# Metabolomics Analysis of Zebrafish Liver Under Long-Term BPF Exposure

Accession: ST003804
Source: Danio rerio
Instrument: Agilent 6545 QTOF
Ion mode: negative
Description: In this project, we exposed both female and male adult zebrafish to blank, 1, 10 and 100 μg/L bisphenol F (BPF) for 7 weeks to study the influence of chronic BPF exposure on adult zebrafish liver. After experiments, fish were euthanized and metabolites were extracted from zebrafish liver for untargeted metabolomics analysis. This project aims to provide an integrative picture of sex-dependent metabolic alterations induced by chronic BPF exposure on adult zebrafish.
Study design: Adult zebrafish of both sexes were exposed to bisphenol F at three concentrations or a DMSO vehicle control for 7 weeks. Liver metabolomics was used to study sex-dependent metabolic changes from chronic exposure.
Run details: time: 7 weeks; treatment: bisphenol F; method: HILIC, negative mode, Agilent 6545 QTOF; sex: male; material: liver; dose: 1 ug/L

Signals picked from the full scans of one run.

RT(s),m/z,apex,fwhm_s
69,362.2,1.0e3,10
69,436.2,8.9e2,9
69,361.2,5.2e2,7
69,381.2,4.8e2,22
70,545.3,1.8e3,8
70,245.0,1.8e3,11
71,531.3,2.3e6,7
71,529.3,1.4e4,7
71,113.0,1.2e4,5
71,69.0,2.1e3,5
71,143.1,2.1e3,7
72,498.3,2.4e4,7
72,763.6,3.1e3,7
72,222.1,6.3e2,5
73,185.0,1.2e3,6
73,220.1,6.1e2,6
74,182.0,2.8e3,5
74,545.3,1.0e3,11
75,524.3,4.9e3,5
75,178.1,2.6e3,5
75,129.1,2.2e3,5
75,610.4,1.5e3,4
75,650.4,1.1e3,4
75,506.3,1.0e3,4
75,262.1,9.1e2,4
75,129.1,8.2e2,6
75,264.1,7.5e2,9
75,619.3,7.1e2,4
75,484.3,6.6e2,4
75,115.1,5.9e2,6
75,568.3,4.7e2,4
76,582.3,1.1e4,4
76,628.3,8.5e3,5
76,584.4,8.0e3,4
76,480.3,7.8e3,4
76,478.3,1.8e3,4
76,237.1,1.5e3,9
76,602.3,1.4e3,4
76,599.3,1.1e3,4
76,352.3,7.9e2,9
76,290.1,6.7e2,9
76,447.3,4.6e2,4
77,556.3,1.8e5,4
77,547.3,1.3e4,5
77,91.0,1.1e4,44
77,452.3,1.1e4,4
77,540.3,9.0e3,4
77,580.3,6.3e3,4
77,103.0,4.8e3,5
77,409.2,3.8e3,4
77,570.3,2.2e3,4
77,248.1,9.7e2,4
77,213.0,8.6e2,4
77,213.0,7.3e2,10
77,101.1,6.7e2,43
78,514.3,7.0e4,4
78,242.1,3.8e4,4
78,234.1,5.6e3,3
78,208.1,2.6e3,4
78,228.0,9.4e2,7
78,238.1,8.0e2,4
78,75.0,7.1e2,43
78,277.1,4.8e2,7
79,123.9,1.0e3,24
79,125.9,8.0e2,18
80,84.0,2.0e3,17
80,169.1,6.5e2,16
80,184.1,5.0e2,9
81,105.9,5.7e2,32
81,89.0,4.6e2,6
81,140.1,4.4e2,8
83,173.0,1.2e3,17
83,194.9,6.0e2,5
83,339.2,5.4e2,17
83,214.0,4.9e2,7
84,705.3,4.4e3,11
85,560.9,7.9e2,20
90,337.9,5.3e3,38
92,339.9,1.9e3,40
95,208.1,7.6e2,14
96,194.9,1.1e3,19
99,136.0,7.7e2,12
99,157.1,5.1e2,35
100,261.0,7.7e2,10
100,261.0,5.6e2,11
101,101.0,7.2e2,12
101,258.9,7.1e2,18
101,297.2,5.9e2,26
101,818.5,5.3e2,15
101,892.6,4.7e2,14
102,166.1,7.2e3,12
102,866.5,3.0e3,12
102,213.0,1.9e3,14
102,325.2,1.0e3,28
102,820.6,8.6e2,11
102,762.5,6.8e2,11
102,213.1,6.4e2,9
102,199.0,6.2e2,11
102,203.9,5.8e2,12
103,116.9,3.1e3,13
103,311.2,1.3e3,31
104,531.3,1.3e5,8
104,742.4,1.1e3,12
104,553.3,7.6e2,10
104,205.9,6.2e2,12
105,529.3,1.3e3,10
105,774.3,1.1e3,6
105,293.2,6.5e2,18
105,239.1,4.7e2,21
106,242.0,5.8e4,7
106,498.3,1.9e3,8
106,183.0,1.1e3,15
106,485.1,7.0e2,6
106,416.0,4.9e2,15
107,249.0,1.0e5,17
107,114.9,5.2e3,13
107,113.0,1.7e3,13
107,168.0,4.5e2,9
107,256.2,4.5e2,42
108,228.0,4.7e3,4
108,217.0,1.2e3,5
108,339.1,1.1e3,4
108,238.1,1.0e3,6
108,97.0,7.2e2,26
108,87.0,6.3e2,6
108,101.0,6.0e2,17
109,480.3,5.4e3,4
109,237.1,3.2e3,6
109,582.3,2.8e3,4
109,524.3,2.7e3,4
109,584.4,1.8e3,4
109,245.0,1.6e3,4
109,545.3,1.6e3,4
109,628.3,1.2e3,4
109,238.1,6.4e2,16
109,241.1,5.9e2,4
110,514.3,3.0e5,4
110,556.3,5.0e4,4
110,547.3,4.3e4,4
110,452.3,1.1e4,4
110,540.3,3.7e3,4
110,101.1,2.8e3,4
110,129.0,2.8e3,4
110,248.1,2.6e3,4
110,264.1,7.8e2,5
110,99.0,6.0e2,6
111,91.0,1.0e4,121
111,144.0,7.3e3,4
111,117.1,2.6e3,3
111,215.1,2.0e3,4
111,384.2,1.9e3,4
111,246.0,1.1e3,4
111,115.1,7.1e2,28
111,247.1,5.2e2,5
112,121.0,1.6e3,6
112,224.1,1.6e3,4
112,709.3,6.0e2,4
112,143.1,4.8e2,21
113,341.1,1.0e3,5
114,96.0,7.1e2,136
115,134.0,2.1e3,6
116,280.1,1.7e3,7
116,357.1,1.5e3,7
118,465.3,4.7e2,7
121,234.1,1.7e4,10
121,469.2,6.3e2,7
121,228.1,5.6e2,8
122,408.0,1.9e3,11
122,105.0,6.4e2,11
122,143.1,5.4e2,26
123,145.0,1.1e4,9
123,127.0,1.5e3,8
123,77.0,8.6e2,137
123,87.0,7.9e2,27
124,498.3,1.6e3,10
124,229.1,8.9e2,10
124,229.0,8.0e2,8
124,231.6,5.8e2,10
128,157.1,5.5e2,14
128,233.1,4.6e2,9
129,111.0,4.3e3,9
130,83.0,2.1e3,10
131,85.0,6.4e2,14
134,330.1,1.0e3,12
134,111.0,9.0e2,8
134,157.1,5.8e2,7
135,210.0,1.6e3,11
135,185.0,5.9e2,15
136,539.3,6.0e2,15
137,143.1,5.2e2,20
138,103.0,2.3e3,12
138,221.1,9.4e2,15
138,87.0,4.9e2,24
138,269.0,4.4e2,4
140,350.2,5.7e2,12
141,208.9,4.6e2,37
143,537.2,8.6e2,15
145,336.9,6.9e2,41
145,263.0,4.9e2,8
146,173.0,2.1e3,37
147,169.1,4.8e2,90
147,101.1,4.5e2,17
151,195.0,1.1e3,8
152,258.0,1.9e3,15
155,236.0,1.1e3,13
156,157.1,6.8e2,54
157,115.1,6.0e2,22
157,273.1,4.8e2,6
161,143.1,5.4e2,5
163,357.1,1.3e3,14
163,220.1,5.5e2,23
165,89.0,7.5e2,9
168,117.0,1.3e3,17
169,134.0,4.2e3,12
169,221.0,2.0e3,15
169,75.0,7.5e2,65
169,266.1,5.9e2,11
170,89.0,1.2e3,9
173,166.0,2.1e4,14
173,340.0,1.1e3,13
174,263.0,3.6e3,15
174,115.1,6.7e2,70
176,91.0,1.3e3,12
180,196.0,2.3e3,5
180,343.1,4.6e2,17
181,143.1,5.1e2,15
186,210.0,3.8e3,15
186,196.0,3.6e3,6
189,92.0,6.4e2,121
189,103.0,4.5e2,15
190,111.0,1.7e3,12
194,95.0,1.3e4,157
194,89.0,4.0e3,9
194,157.1,5.5e2,18
195,194.9,1.6e3,80
195,305.0,1.0e3,14
196,87.0,5.3e2,48
199,218.1,8.6e3,19
199,437.2,5.2e2,13
199,169.1,4.6e2,15
201,400.1,5.6e2,15
202,392.1,1.3e3,20
202,389.1,5.6e2,18
202,143.1,5.2e2,7
203,177.0,2.9e3,20
204,171.0,6.9e2,85
204,351.0,6.2e2,19
205,166.1,2.9e3,138
205,250.1,5.5e2,17
206,145.0,2.3e3,21
206,73.0,1.1e3,22
206,127.0,1.1e3,21
206,160.1,4.9e2,25
207,157.1,5.2e2,16
208,87.0,5.0e2,18
210,143.1,4.8e2,10
211,369.1,5.5e2,36
219,154.0,1.3e3,27
219,143.1,5.3e2,4
220,152.0,4.1e4,25
220,326.0,1.4e3,24
223,153.0,1.5e3,23
227,111.0,6.7e2,18
228,344.0,2.3e3,19
228,143.1,4.4e2,42
230,129.0,2.2e3,22
230,113.0,8.9e2,21
231,71.0,4.6e2,11
232,227.0,1.8e3,17
232,173.0,1.6e3,17
232,229.0,7.0e2,18
232,190.0,4.9e2,22
233,99.0,1.6e3,20
234,254.0,5.5e2,19
235,91.0,4.2e3,21
235,164.1,1.4e3,16
235,149.0,5.0e2,27
243,178.1,6.4e3,10
243,116.1,2.5e3,10
243,169.1,1.2e3,17
244,162.1,9.3e2,10
246,353.2,1.5e3,8
246,707.3,1.4e3,8
246,384.2,4.8e2,7
247,353.7,5.8e2,7
249,267.1,5.1e3,10
249,135.0,3.6e3,10
249,130.1,3.2e3,10
249,204.1,5.5e2,11
250,202.1,1.0e3,10
250,144.1,8.2e2,10
250,264.1,8.0e2,11
251,158.1,1.8e3,10
251,160.1,1.6e3,10
251,470.2,4.7e2,6
254,126.0,7.8e2,7
256,320.1,1.5e3,12
258,126.0,1.1e3,4
259,537.7,8.1e2,7
260,317.0,1.6e3,24
262,501.7,4.4e2,6
263,346.1,6.1e2,21
263,301.0,4.5e2,19
265,376.9,6.2e2,19
266,126.0,1.2e3,16
268,299.0,3.7e3,21
269,343.1,1.5e3,8
270,308.1,6.9e2,6
271,91.0,1.9e3,23
272,125.0,7.2e4,23
272,80.0,1.3e3,24
273,128.0,8.7e3,5
273,127.0,1.9e3,22
273,196.1,1.2e3,5
274,315.0,1.5e3,5
274,150.0,5.6e2,8
275,189.0,8.4e3,6
275,146.0,1.5e3,7
275,138.0,1.1e3,6
275,144.0,8.7e2,6
276,179.1,5.6e3,7
276,306.1,1.1e3,9
276,126.0,6.9e2,5
276,159.1,4.8e2,5
276,187.1,4.5e2,6
277,148.0,1.6e3,6
277,151.0,5.1e2,8
277,173.0,4.6e2,7
279,203.1,1.1e3,6
281,91.0,3.7e3,83
281,300.0,5.9e2,10
281,302.0,5.6e2,10
282,252.9,3.2e3,8
282,142.9,8.6e2,7
282,332.9,6.6e2,8
282,330.9,5.5e2,10
283,80.9,8.3e3,8
283,78.9,7.3e3,8
283,254.9,3.6e3,8
283,270.9,2.8e3,10
283,272.9,2.7e3,9
283,140.9,9.7e2,7
289,211.0,5.4e3,5
289,173.0,3.1e3,8
289,146.1,9.2e2,7
289,153.0,8.0e2,6
289,110.0,6.4e2,8
289,154.9,5.5e2,17
291,236.1,5.4e2,4
292,105.0,5.3e2,6
293,171.1,2.0e3,6
294,123.9,7.6e2,19
294,346.9,7.1e2,15
294,286.9,6.7e2,14
295,208.9,5.4e3,14
295,116.1,1.6e3,9
295,171.0,1.5e3,6
295,246.1,7.5e2,10
295,113.0,4.7e2,46
296,171.0,1.4e3,7
296,131.0,5.6e2,9
296,256.1,4.4e2,14
297,97.0,1.2e4,8
297,227.0,5.7e3,15
297,99.0,3.7e3,8
297,134.9,8.3e2,8
297,197.8,8.3e2,7
297,195.8,7.7e2,9
297,175.1,7.6e2,7
297,134.9,7.0e2,10
297,132.9,6.4e2,9
297,132.0,4.8e2,12
298,229.0,2.0e3,14
298,212.0,8.3e2,11
298,199.8,5.3e2,6
298,292.1,4.9e2,18
298,318.1,4.8e2,6
299,173.0,5.2e3,6
299,114.1,1.8e3,8
299,133.0,6.3e2,22
299,348.9,5.9e2,14
300,212.0,9.8e2,7
300,81.0,4.6e2,35
301,282.1,1.2e3,9
301,111.0,6.9e2,10
301,125.9,5.5e2,18
302,149.0,6.4e2,10
303,215.0,5.3e2,20
305,138.0,3.1e3,10
306,135.0,2.9e3,10
306,312.0,6.8e2,9
308,129.0,1.4e3,61
309,173.0,8.3e3,25
309,89.0,4.5e2,23
311,194.9,1.5e3,50
311,310.1,1.3e3,7
311,116.9,1.0e3,59
311,132.0,8.2e2,7
314,179.1,2.2e3,9
314,232.9,5.9e2,35
